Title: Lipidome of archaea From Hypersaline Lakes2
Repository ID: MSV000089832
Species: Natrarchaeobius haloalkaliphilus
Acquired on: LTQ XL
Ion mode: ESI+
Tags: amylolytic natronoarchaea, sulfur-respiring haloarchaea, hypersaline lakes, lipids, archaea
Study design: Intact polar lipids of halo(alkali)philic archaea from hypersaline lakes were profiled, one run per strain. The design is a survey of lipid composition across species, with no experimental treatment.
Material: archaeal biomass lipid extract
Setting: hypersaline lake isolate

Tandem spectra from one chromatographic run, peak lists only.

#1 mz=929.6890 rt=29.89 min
221.1228: 37.0, 223.0949: 19.1, 265.2892: 56.8, 267.1613: 17.8, 292.9764: 12.2, 295.3254: 23.4, 309.1562: 69.6, 311.3602: 16.8, 338.7433: 14.9, 339.3821: 89.6, 353.2509: 53.6, 383.2178: 94.9, 397.2383: 75.1, 399.3445: 25.4, 441.3667: 37.3, 471.4594: 16.4, 485.3721: 44.2, 529.5018: 37.1, 559.4478: 22.0, 573.4770: 21.7, 577.5045: 22.3, 621.6518: 33.0, 647.2437: 12.7, 661.4880: 12.4, 665.6099: 20.5, 679.5068: 100.0, 680.3729: 14.0, 691.2629: 11.7, 709.6156: 19.9, 753.6481: 13.3, 779.4907: 13.4, 797.5361: 22.2, 841.5452: 82.0, 842.6248: 24.4, 885.6546: 75.1, 886.8022: 24.0.

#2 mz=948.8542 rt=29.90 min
221.2640: 4.0, 265.1651: 4.3, 309.2454: 6.6, 339.3284: 4.3, 353.3264: 5.2, 383.3234: 2.6, 385.3325: 2.0, 397.2662: 3.8, 441.3389: 4.2, 485.3934: 2.8, 529.4586: 2.3, 679.5127: 5.4, 680.5594: 2.2, 841.7092: 2.0, 929.6442: 100.0, 930.6673: 48.7, 931.6694: 52.1, 932.7610: 19.0.

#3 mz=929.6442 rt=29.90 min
221.1826: 55.7, 265.3074: 66.7, 277.2998: 18.1, 309.1995: 97.4, 311.2119: 29.5, 327.2045: 19.7, 339.3116: 80.3, 353.2266: 84.9, 355.3216: 18.0, 381.3318: 28.6, 383.3152: 80.8, 384.2249: 24.6, 397.4008: 100.0, 425.4488: 29.8, 441.3328: 55.8, 459.5397: 17.2, 485.2542: 51.8, 514.9931: 17.6, 529.4669: 55.4, 559.4269: 28.1, 573.4574: 26.9, 577.7502: 34.0, 617.4942: 19.5, 665.6841: 21.7, 679.4700: 87.7, 680.5997: 34.4, 691.5255: 23.7, 709.5554: 23.6, 735.4886: 22.0, 753.5588: 23.1, 841.6696: 88.3, 842.5423: 21.5, 885.5938: 84.7, 886.7227: 35.7, 911.7131: 16.2, 912.7956: 16.8.

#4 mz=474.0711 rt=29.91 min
133.1645: 5.2, 177.2130: 3.8, 207.7855: 8.5, 221.2181: 10.7, 243.1763: 13.0, 265.1553: 4.2, 273.8384: 3.4, 287.1671: 2.9, 295.8741: 6.5, 309.2007: 2.4, 340.3684: 100.0, 341.3199: 4.5, 348.9297: 45.4, 353.1847: 2.1, 355.7536: 2.5, 376.8325: 2.4, 383.3969: 2.1, 459.4255: 6.5, 465.5704: 6.4, 466.4027: 2.4.

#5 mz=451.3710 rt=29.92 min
133.1487: 42.6, 177.1403: 39.1, 178.2098: 3.5, 213.0298: 6.3, 221.1188: 10.9, 239.1799: 3.7, 257.2410: 54.7, 265.1930: 9.5, 283.2087: 100.0, 284.2494: 9.8, 301.2547: 27.6, 302.1966: 3.5, 363.4351: 13.3, 364.4093: 2.4, 407.2957: 11.4, 408.3255: 3.6.

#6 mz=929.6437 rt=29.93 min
219.1622: 11.5, 221.1339: 35.3, 265.2582: 57.8, 275.2861: 14.2, 309.2067: 52.6, 339.2217: 66.5, 353.2991: 30.7, 355.2939: 15.1, 371.3618: 10.0, 381.3214: 10.6, 383.3154: 44.8, 384.3640: 14.6, 397.3999: 40.5, 398.4033: 13.2, 441.4007: 53.9, 443.4073: 14.0, 485.1739: 46.4, 529.4578: 19.9, 573.4770: 16.6, 591.4426: 9.8, 603.4462: 12.0, 617.3854: 15.6, 647.5039: 11.2, 665.5772: 24.5, 679.5876: 100.0, 680.4460: 16.5, 691.4137: 18.4, 753.5963: 24.3, 779.5363: 11.6, 797.6898: 13.4, 823.5274: 19.2, 841.2144: 12.7, 841.8224: 39.9, 842.6516: 18.5, 885.6682: 68.2, 886.6235: 18.7.

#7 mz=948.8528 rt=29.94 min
221.1815: 2.6, 265.2152: 5.0, 353.3366: 5.2, 383.3477: 3.4, 397.3039: 3.4, 441.3295: 3.4, 485.4384: 3.0, 529.2665: 2.8, 679.4564: 4.4, 680.5723: 2.0, 841.6572: 2.2, 885.7110: 2.2, 929.6341: 100.0, 930.6437: 47.5, 931.6628: 34.6, 932.6870: 11.3.

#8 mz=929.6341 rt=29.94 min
219.1558: 12.6, 221.1232: 43.8, 265.0889: 51.6, 266.3174: 12.1, 293.2225: 22.6, 309.3154: 66.0, 310.1848: 11.6, 311.3351: 16.2, 337.4180: 13.0, 353.2596: 57.7, 355.2900: 15.9, 383.3347: 84.3, 384.3419: 14.2, 397.2723: 39.9, 441.4388: 53.8, 471.4870: 19.8, 485.3470: 17.6, 515.4848: 18.0, 529.3570: 42.8, 573.4365: 29.2, 577.5748: 28.4, 591.4443: 17.3, 621.7120: 23.5, 647.4882: 18.7, 661.6227: 17.1, 665.6533: 22.3, 679.6230: 100.0, 680.4632: 14.1, 735.5453: 30.5, 753.3412: 22.0, 797.5285: 20.1, 823.5768: 14.1, 841.6328: 56.3, 842.7090: 16.2, 885.7053: 69.5, 886.6043: 37.2.

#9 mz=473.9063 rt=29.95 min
111.1317: 3.1, 133.0518: 7.5, 177.1790: 7.1, 199.2418: 12.3, 221.2334: 14.2, 243.2690: 21.4, 251.8174: 24.2, 265.1609: 6.0, 273.8307: 4.7, 287.1782: 4.9, 295.7031: 5.9, 309.1928: 3.9, 331.2123: 2.3, 340.2239: 100.0, 340.8874: 31.2, 348.9211: 61.1, 353.2443: 3.4, 376.8425: 6.1, 383.2386: 2.0, 397.2755: 2.0, 415.3783: 3.5, 459.2986: 9.8, 465.4473: 7.8.

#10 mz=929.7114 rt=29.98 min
221.1183: 23.3, 223.1536: 10.7, 265.2883: 39.4, 293.3182: 23.0, 309.3287: 54.8, 337.3858: 13.2, 339.3071: 50.5, 353.2399: 48.9, 355.3079: 11.2, 382.7626: 24.3, 383.3935: 39.3, 397.3267: 64.3, 426.9479: 14.7, 441.4247: 45.2, 485.4228: 18.6, 529.2448: 34.0, 533.5953: 14.6, 559.4493: 16.6, 573.4939: 24.8, 577.5675: 11.9, 591.3604: 14.2, 603.5414: 12.9, 617.4694: 10.0, 621.5261: 15.6, 665.6960: 18.8, 679.5485: 100.0, 680.6010: 20.5, 691.4097: 13.5, 709.6614: 20.0, 753.4960: 12.1, 797.7402: 13.3, 841.6138: 49.8, 842.6255: 17.9, 885.5828: 69.7, 886.5334: 18.3, 912.5836: 11.7.

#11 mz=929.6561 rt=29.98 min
219.1945: 18.6, 221.2455: 49.4, 223.1494: 15.1, 265.3110: 61.9, 277.3044: 17.9, 293.3640: 22.8, 309.3271: 79.5, 337.3247: 14.2, 339.2391: 77.6, 353.2473: 70.9, 355.3399: 18.6, 381.2345: 16.1, 383.3799: 76.8, 397.4239: 66.6, 399.4722: 30.4, 441.2104: 62.2, 485.2958: 35.9, 513.4924: 14.9, 529.4706: 43.4, 559.7264: 17.9, 573.4829: 21.0, 577.4754: 19.2, 603.4579: 23.2, 617.3254: 21.1, 621.6222: 15.6, 661.4345: 22.1, 665.5432: 22.2, 679.4517: 100.0, 691.5132: 19.5, 709.4780: 17.1, 735.5048: 15.5, 797.6125: 32.5, 841.6044: 73.3, 842.6474: 31.9, 885.6590: 82.4, 886.7854: 24.4.

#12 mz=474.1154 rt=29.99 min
177.1691: 6.0, 199.2106: 11.4, 243.2765: 15.6, 251.7671: 21.6, 265.2273: 5.0, 273.8815: 3.6, 287.1279: 3.6, 295.6743: 8.5, 309.3541: 2.0, 340.3396: 100.0, 341.3801: 4.9, 348.7318: 38.9, 349.3940: 12.8, 353.3201: 2.4, 376.9222: 4.3, 383.3466: 3.2, 397.3948: 2.3, 415.3344: 2.3, 459.3893: 5.4, 465.4579: 10.1.
